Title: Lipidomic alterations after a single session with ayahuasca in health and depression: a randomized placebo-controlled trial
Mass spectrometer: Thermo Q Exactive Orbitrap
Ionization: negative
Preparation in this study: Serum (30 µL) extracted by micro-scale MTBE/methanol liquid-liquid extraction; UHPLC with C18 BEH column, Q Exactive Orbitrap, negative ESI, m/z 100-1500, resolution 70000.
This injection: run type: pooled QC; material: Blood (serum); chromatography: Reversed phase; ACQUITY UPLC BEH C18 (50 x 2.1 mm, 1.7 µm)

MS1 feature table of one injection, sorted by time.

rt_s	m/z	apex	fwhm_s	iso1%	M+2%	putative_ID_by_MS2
630	208.935	2.0e6	49	-	-
630	286.912	1.4e6	40	-	-
630	597.350	9.6e5	18	43	-
630	434.861	9.0e5	20	32	-
630	173.957	8.6e5	41	-	-
630	118.970	7.8e5	98	-	-
630	561.287	7.6e5	32	33	52
630	381.374	7.5e5	17	-	-
630	234.921	7.5e5	43	-	-
630	543.230	5.9e5	24	-	-
631	537.347	1.2e8	31	41	12
631	540.321	1.9e7	33	34	11
631	513.302	1.2e7	23	37	41
631	523.331	9.6e6	30	37	14
631	477.326	4.0e6	28	37	-
631	127.001	3.1e6	50	-	-
631	591.318	2.8e6	31	41	-
631	660.346	7.6e5	17	63	35
631	143.021	6.5e5	57	-	-
631	352.948	6.2e5	14	-	-
631	216.992	5.8e5	25	-	-
631	352.929	2.5e6	47	-	-
631	657.371	2.0e6	22	51	-
631	374.894	1.8e6	40	26	-
631	868.608	9.7e5	30	53	-
631	370.869	6.3e5	35	-	-
632	232.925	6.1e6	47	-	-
632	292.892	2.3e6	39	-	-
632	470.280	1.3e6	39	-	-
632	689.558	5.3e5	64	56	-
632	574.965	5.3e5	57	-	-
633	441.263	1.9e7	47	26	39
633	314.928	2.5e6	45	-	-
633	233.924	1.0e6	37	-	-
633	400.999	8.7e5	42	-	-
633	336.910	7.9e5	45	-	-
633	521.237	7.0e5	34	-	-
633	537.390	6.2e5	35	-	-
633	490.873	6.1e5	14	-	-
633	474.853	5.7e5	28	-	-
633	238.990	5.3e5	45	-	-
633	448.997	5.2e5	36	-	-
634	254.949	1.7e6	46	-	-
634	747.331	1.4e6	28	-	-
634	414.887	9.7e5	42	-	-
634	390.914	6.6e5	32	-	-
634	674.350	5.3e5	14	-	-
634	270.926	1.1e6	49	-	-
634	547.312	6.3e5	35	-	-
634	621.474	5.3e5	8	-	-
635	519.240	1.5e6	32	-	-
636	284.991	1.2e6	47	-	-
636	210.932	7.7e5	45	-	-
636	509.353	6.5e5	26	-	-
636	336.964	6.4e5	35	-	-
636	141.022	5.5e5	35	-	-
636	535.386	5.3e5	25	-	-
637	519.279	3.3e6	56	-	-
637	396.931	1.3e6	43	-	-
637	566.380	1.1e6	30	-	-
637	366.993	8.8e5	44	-	-
637	218.999	6.6e5	85	-	-
637	749.330	5.7e5	30	-	-
637	520.242	5.3e5	30	-	-
637	643.555	5.2e5	24	-	-
638	663.319	4.1e6	24	-	-
638	236.992	2.9e6	55	-	-
638	691.339	1.8e6	25	-	-
638	741.335	1.6e6	18	71	47
638	300.009	1.3e6	118	30	-
638	451.452	6.7e5	14	-	-
639	818.592	1.2e6	42	-	-
639	412.896	9.4e5	37	-	-
639	509.358	6.3e5	6	-	-
639	711.304	5.2e5	17	52	-
639	667.316	5.4e5	9	-	-
640	605.480	3.0e6	6	47	12
640	456.995	1.9e6	121	-	-
641	565.378	2.6e6	30	-	-
641	215.005	2.6e6	61	-	-
641	692.338	1.1e6	27	41	-
641	748.332	8.6e5	25	-	-
641	611.365	6.6e5	13	-	-
641	216.992	5.9e5	78	-	-
641	581.434	5.4e5	7	-	-
641	476.984	5.2e5	44	-	-
641	688.311	5.1e5	32	-	-
641	687.364	9.8e6	26	55	30
641	627.342	3.8e6	18	46	28
641	690.338	3.8e6	25	-	-
641	665.317	2.3e6	24	45	-
641	220.996	1.9e6	188	-	-
641	664.321	1.9e6	25	-	-
641	673.348	7.9e5	29	-	-
641	375.996	6.8e5	49	-	-
642	633.619	1.4e6	13	55	-
642	723.286	8.9e5	16	54	-
643	551.363	5.4e5	30	-	-
643	395.389	9.6e5	8	27	-
643	819.596	8.6e5	21	-	-
644	465.467	7.5e5	13	38	-
645	274.972	1.4e6	55	-	-
645	239.060	7.2e5	77	-	-
645	360.977	5.5e5	42	-	-
645	305.023	2.7e6	105	-	-
645	390.313	1.5e6	78	-	-
645	387.026	1.2e6	110	-	-
645	219.007	1.1e6	93	-	-
645	837.326	8.9e5	17	-	-
645	873.303	5.4e5	23	-	-
647	434.932	8.7e5	48	-	-
648	520.282	1.0e6	47	-	-
648	374.992	4.5e6	88	-	-
648	358.946	5.6e5	49	-	-
649	418.913	5.7e5	46	-	-
649	217.014	5.3e5	6	-	-
650	250.982	6.4e5	44	-	-
650	356.975	5.3e5	35	-	-
651	381.009	5.4e6	126	14	-
651	141.023	5.1e5	6	-	-
652	299.006	1.4e7	143	-	-
652	299.081	2.0e6	116	-	-
652	379.252	8.2e5	53	-	-
652	409.405	7.6e5	13	-	-
652	653.536	6.7e5	5	-	-
653	679.552	6.4e5	6	44	-
654	675.666	1.4e6	11	54	20
655	493.499	7.9e5	12	-	-
657	507.514	8.6e5	11	-	-
658	223.020	3.3e6	110	-	-
658	609.386	1.1e6	21	-	-
660	463.012	2.1e6	108	-	-
660	651.605	1.6e6	6	50	-	C40H79N2O4-
660	627.560	1.0e6	4	-	-
660	949.854	9.7e5	6	65	-
660	654.579	8.5e5	4	41	-
660	423.421	7.6e5	13	-	-
660	437.436	7.2e5	10	-	-
660	655.552	5.6e5	5	-	-
660	925.810	5.1e5	6	65	-
661	137.027	9.6e5	42	-	-
661	610.388	5.4e5	25	-	-
663	545.015	7.1e5	87	-	-
663	351.221	5.5e5	25	-	-
663	717.713	9.7e5	11	-	-
664	535.546	8.8e5	11	39	-
665	199.046	6.3e5	62	-	-
665	1040.531	8.0e5	11	-	-
665	718.717	6.6e5	10	-	-
667	549.562	1.1e6	10	39	-
667	389.273	1.7e6	5	20	-
667	773.598	8.2e5	5	50	-
667	936.596	7.9e5	13	61	-
667	749.553	6.4e5	5	63	-
667	198.048	6.4e5	92	-	-
668	857.567	2.8e6	17	55	-
668	833.545	8.8e5	11	38	-
668	1003.553	6.5e5	13	72	64
668	701.594	5.6e5	22	-	-
668	760.764	5.3e5	11	-	-
669	1039.529	1.0e6	13	-	-
669	1041.529	9.4e5	13	-	-
669	979.560	7.8e5	9	-	-
669	913.557	6.7e5	18	77	40
669	795.570	6.5e5	15	-	-
670	935.594	1.1e6	16	-	-
670	839.575	5.6e5	13	-	-
670	136.991	1.1e6	132	-	-
671	853.591	1.4e7	16	69	32
671	759.760	9.3e5	9	-	-
671	859.566	5.9e5	16	-	-
671	877.530	5.2e5	20	56	-
672	829.546	6.7e6	16	67	57
672	856.562	4.9e6	16	-	-
672	793.567	1.8e6	13	65	-
672	907.562	1.6e6	16	81	34
672	985.597	1.1e6	17	86	-
672	577.593	9.8e5	8	-	-
672	981.560	7.0e5	8	64	-
672	980.562	6.1e5	12	-	-
672	905.585	6.1e5	17	-	-
672	198.052	7.3e5	84	-	-
673	761.598	2.2e6	20	-	-
673	928.599	2.1e6	17	-	-
673	865.607	1.2e6	17	-	-
673	716.588	1.1e6	15	-	-
673	895.638	8.5e5	14	-	-
673	763.599	8.4e5	18	-	-
673	961.552	6.0e5	14	-	-
673	875.572	5.6e5	13	69	-
674	781.591	1.7e6	16	-	-
674	904.585	1.0e6	15	-	-
674	930.606	9.2e5	16	-	-
674	867.608	6.6e5	8	-	-
674	801.808	5.1e5	11	-	-
675	115.076	1.3e6	589	-	-
675	591.608	9.5e5	9	44	-
676	987.598	5.7e5	15	-	-
677	901.586	2.7e6	16	-	-
677	799.553	6.7e5	18	-	-
677	962.555	5.4e5	11	-	-
677	802.810	5.1e5	7	-	-
677	776.616	4.4e7	20	-	-
677	778.587	1.9e7	21	62	-
677	751.569	1.2e7	19	-	-
677	925.630	5.5e6	17	75	-
677	929.605	1.8e6	18	-	-
677	866.611	9.5e5	15	-	-
677	896.639	6.5e5	10	52	-
677	871.592	5.3e5	12	52	73
679	753.568	6.3e6	15	48	19
679	538.999	8.3e5	108	-	-
679	619.640	7.5e5	7	52	-
680	902.588	1.8e6	16	-	-
680	197.049	1.2e7	141	-	-
680	124.991	7.9e6	40	-	-
680	137.027	9.4e5	23	-	-
680	841.590	7.6e5	23	63	38
681	775.613	7.2e7	20	-	-
681	777.616	1.9e7	18	23	-
681	752.571	7.1e6	18	-	-
681	780.591	5.6e6	18	-	-
681	829.585	2.6e6	14	58	27
681	927.632	2.6e6	17	-	-
681	903.585	1.9e6	17	-	-
681	762.599	1.6e6	22	-	-
681	979.603	8.7e5	7	64	41
682	715.586	1.7e6	19	-	-
682	857.615	1.0e6	14	64	-
682	843.854	5.6e5	8	54	-
682	366.271	5.1e5	102	-	-
682	803.644	2.5e6	16	59	-
682	633.655	8.0e5	8	42	-
682	806.618	6.3e5	16	69	-
682	849.631	5.5e5	11	-	-
682	850.633	5.3e5	15	56	-
685	661.687	5.7e5	9	68	-
686	699.615	5.6e5	23	56	-
687	675.702	6.7e5	8	50	-
691	703.734	6.8e5	6	51	-
692	137.027	8.4e5	33	-	-
693	717.749	5.9e5	8	56	-
697	421.299	1.2e6	101	-	-
697	393.268	9.0e5	93	-	-
699	112.986	5.9e6	161	-	-
699	776.616	3.6e6	3	-	-
699	778.586	1.9e6	3	-	-
699	337.236	1.5e6	123	-	-
699	686.569	1.3e6	74	51	-
699	670.574	7.5e5	4	-	-
701	327.254	8.1e5	91	-	-
702	365.267	1.9e6	148	-	-
704	375.203	5.6e5	78	-	-
708	683.595	1.1e6	109	-	-
708	359.171	7.5e5	104	-	-
709	339.327	6.1e5	53	-	-
709	389.182	5.9e5	71	-	-
709	281.249	1.1e6	98	-	-
709	317.197	5.2e5	78	-	-
712	379.155	6.1e5	114	-	-
713	257.140	8.6e5	99	-	-
714	329.161	8.3e5	91	-	-
714	241.145	6.4e5	102	-	-
715	256.236	3.0e6	104	-	-
715	315.181	5.3e5	74	-	-
716	255.197	2.0e6	91	-	-
716	225.113	6.1e5	76	-	-
716	331.176	6.0e5	92	-	-
716	359.208	5.7e5	70	-	-
717	227.202	3.5e6	99	-	-	C14H27O2-
717	213.186	1.3e6	98	-	-
717	381.337	1.1e6	66	23	-
717	317.160	9.6e5	98	-	-	C15H25O7-
717	259.155	7.5e5	88	-	-
717	345.155	6.3e5	88	-	-
717	445.244	5.3e5	45	-	-
717	459.260	5.3e5	59	-	-
717	684.598	5.2e5	80	-	-
718	201.113	9.4e5	100	-	-
718	413.221	5.9e5	83	-	-
718	227.129	5.8e5	89	-	-
718	345.228	5.6e5	55	-	-
719	273.134	1.0e6	108	-	-
719	185.155	9.5e5	116	-	-
719	423.384	8.7e5	84	-	-
719	143.071	8.2e5	121	-	-
719	242.176	6.3e5	100	-	-
719	242.221	5.6e5	78	-	-
720	241.108	1.0e6	113	-	-
720	325.311	5.7e5	75	-	-
721	331.140	6.8e5	111	-	-
721	185.118	6.2e5	103	-	-
721	300.263	8.7e5	94	-	-
721	226.145	5.6e5	68	-	-
722	297.243	2.5e6	101	-	-
722	339.290	1.3e6	94	-	-
722	155.071	7.9e5	112	-	-
722	315.145	7.9e5	110	-	-
722	357.192	7.0e5	88	-	-
722	169.087	5.8e5	80	-	-
722	375.166	5.8e5	88	-	-
723	369.301	7.8e5	79	-	-
723	361.223	5.5e5	59	-	-
724	269.249	1.9e6	99	-	-
724	659.550	1.5e6	103	-	-
724	373.187	8.6e5	103	-	-
724	283.192	7.3e5	105	-	-
724	421.203	6.7e5	120	-	-
724	367.358	5.4e5	79	-	-
724	113.061	5.3e5	113	-	-
724	309.174	5.2e5	76	-	-
724	383.280	5.1e5	61	-	-
725	417.212	1.3e6	99	-	-
725	415.234	6.4e5	103	-	-
726	201.077	5.6e5	123	-	-
726	215.092	1.2e6	122	-	-
726	327.180	9.8e5	110	-	-
726	217.108	7.0e5	125	-	-
726	403.197	6.5e5	59	-	-
726	341.233	6.3e5	31	-	-
726	227.165	5.5e5	81	-	-
727	171.103	1.6e6	118	-	-	C9H15O3-
727	431.229	6.3e5	89	-	-
727	311.295	6.2e5	76	-	-
727	361.187	5.6e5	53	-	-
728	275.150	6.3e5	101	-	-
729	299.150	8.5e5	99	-	-
729	297.280	7.9e5	53	-	-
729	137.027	6.6e5	26	-	-
729	465.431	6.2e5	82	-	-
730	269.212	1.1e6	85	-	-	C16H29O3-
730	660.553	7.0e5	86	-	-
730	661.548	5.5e5	49	-	-
730	433.208	5.2e5	91	-	-
731	283.264	2.2e7	114	19	-
731	255.233	1.8e7	116	-	-
731	311.169	1.6e7	112	18	7	C17H27O3S-
731	124.991	1.2e7	67	-	-
731	299.259	3.7e6	102	-	-
731	265.148	2.5e6	102	-	-
731	271.228	7.7e5	92	-	-
731	333.156	6.4e5	23	-	-
731	299.186	5.4e5	88	-	-
731	279.039	9.8e5	128	-	-
732	401.218	6.6e5	88	-	-
733	199.170	2.5e6	122	-	-	C12H23O2-
733	340.203	1.9e6	109	-	-
733	129.056	1.2e6	110	-	-	C6H9O3-
733	243.124	8.1e5	98	-	-
734	301.166	5.9e5	64	-	-
734	241.217	3.0e6	119	-	-
734	228.205	6.1e5	88	-	-
735	213.150	1.9e6	101	-	-
735	411.348	6.6e5	53	-	-
736	199.098	7.7e5	112	-	-
736	341.196	6.9e5	79	-	-
736	187.098	5.2e5	128	-	-
737	387.203	6.8e5	94	-	-
737	185.082	7.0e5	111	-	-
737	285.207	6.7e5	94	-	-
737	257.103	6.4e5	89	-	-
738	405.268	7.0e5	90	-	-
739	293.176	1.9e6	107	-	-
739	417.322	5.3e5	71	-	-
739	298.156	1.2e6	98	-	-
741	325.184	1.7e7	111	-	-	C18H29O3S-
741	253.217	6.0e5	66	-	-
743	239.096	1.1e6	87	-	-
749	271.119	7.0e5	124	-	-
752	407.187	1.4e6	116	-	-
752	126.987	6.5e5	102	-	-
753	124.991	1.3e7	8	-	-
753	207.012	1.9e6	119	-	-
753	186.114	5.4e5	93	-	-
753	473.280	5.2e5	74	-	-
754	116.929	7.8e5	84	-	-
754	100.934	7.4e5	107	-	-
756	339.200	8.7e6	113	-	-
756	297.153	6.7e6	106	-	-
756	326.188	3.3e6	110	-	-
756	393.171	1.4e6	111	-	-
756	259.119	6.8e5	105	-	-
756	248.080	5.9e5	58	-	-
756	255.124	5.8e5	94	-	-
760	185.028	1.9e6	115	-	-	C8H9O3S-
761	124.991	1.2e7	15	-	-
764	139.007	1.5e6	106	-	-	C3H7O4S-
765	158.975	4.4e6	118	-	-
767	243.160	6.2e5	87	-	-
768	129.019	6.5e5	58	-	-
769	115.921	3.0e6	117	-	-
770	260.946	5.7e5	16	-	-
771	409.163	5.4e5	24	-	-
772	497.167	6.7e5	40	-	-
773	204.000	8.1e5	31	-	-
774	510.329	9.0e5	45	41	-
777	124.991	9.2e6	5	-	-
777	209.949	3.2e7	16	13	13
778	184.927	1.3e6	14	-	-
778	230.915	5.3e5	14	-	-
